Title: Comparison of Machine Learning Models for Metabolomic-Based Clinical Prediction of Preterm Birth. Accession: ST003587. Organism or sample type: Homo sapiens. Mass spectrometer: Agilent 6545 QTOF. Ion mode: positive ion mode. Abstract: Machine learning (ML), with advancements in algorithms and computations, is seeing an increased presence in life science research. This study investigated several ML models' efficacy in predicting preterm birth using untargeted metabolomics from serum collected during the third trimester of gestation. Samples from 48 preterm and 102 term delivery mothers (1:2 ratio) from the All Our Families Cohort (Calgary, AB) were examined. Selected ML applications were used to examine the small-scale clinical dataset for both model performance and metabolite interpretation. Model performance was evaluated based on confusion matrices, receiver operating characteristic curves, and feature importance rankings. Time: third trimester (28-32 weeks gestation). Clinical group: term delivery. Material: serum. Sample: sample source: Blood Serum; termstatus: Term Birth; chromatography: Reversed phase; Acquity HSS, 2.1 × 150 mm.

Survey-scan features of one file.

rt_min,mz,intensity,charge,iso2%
0.74,70.513,4.3e2,-,-
0.74,188.919,4.2e2,-,-
0.74,142.976,3.1e2,-,-
0.75,157.083,6.9e2,-,-
0.76,74.032,9.3e2,-,-
0.76,88.990,6.4e2,-,-
0.76,128.019,1.2e3,-,-
0.76,87.993,6.7e2,-,-
0.76,68.982,6.3e2,-,-
0.76,90.028,5.0e2,-,-
0.76,216.951,4.1e2,-,-
0.76,53.018,4.0e2,-,-
0.76,86.518,3.9e2,-,-
0.76,107.001,3.3e2,-,-
0.76,149.953,3.1e2,-,-
0.77,214.918,9.8e2,-,-
0.77,74.531,6.5e2,-,-
0.77,120.981,5.8e2,-,-
0.77,77.008,4.7e2,-,-
0.77,198.940,2.9e2,-,-
0.77,291.154,1.1e3,-,-
0.77,133.097,7.1e2,-,-
0.77,116.070,5.4e2,-,-
0.77,224.127,4.0e2,-,-
0.78,156.077,4.6e2,-,-
0.79,220.935,1.5e3,-,-
0.79,331.147,1.4e3,-,-
0.79,152.947,5.8e2,-,-
0.79,204.956,3.3e2,-,-
0.79,169.094,7.6e2,-,-
0.79,272.945,5.0e2,-,-
0.79,424.895,4.8e2,-,-
0.79,356.908,4.7e2,-,-
0.79,243.941,4.6e2,-,-
0.79,176.122,3.5e2,-,-
0.81,189.160,9.3e2,-,-
0.81,170.093,7.9e2,-,-
0.81,355.056,4.1e2,-,-
0.82,327.051,1.2e3,-,-
0.82,489.103,7.0e2,-,-
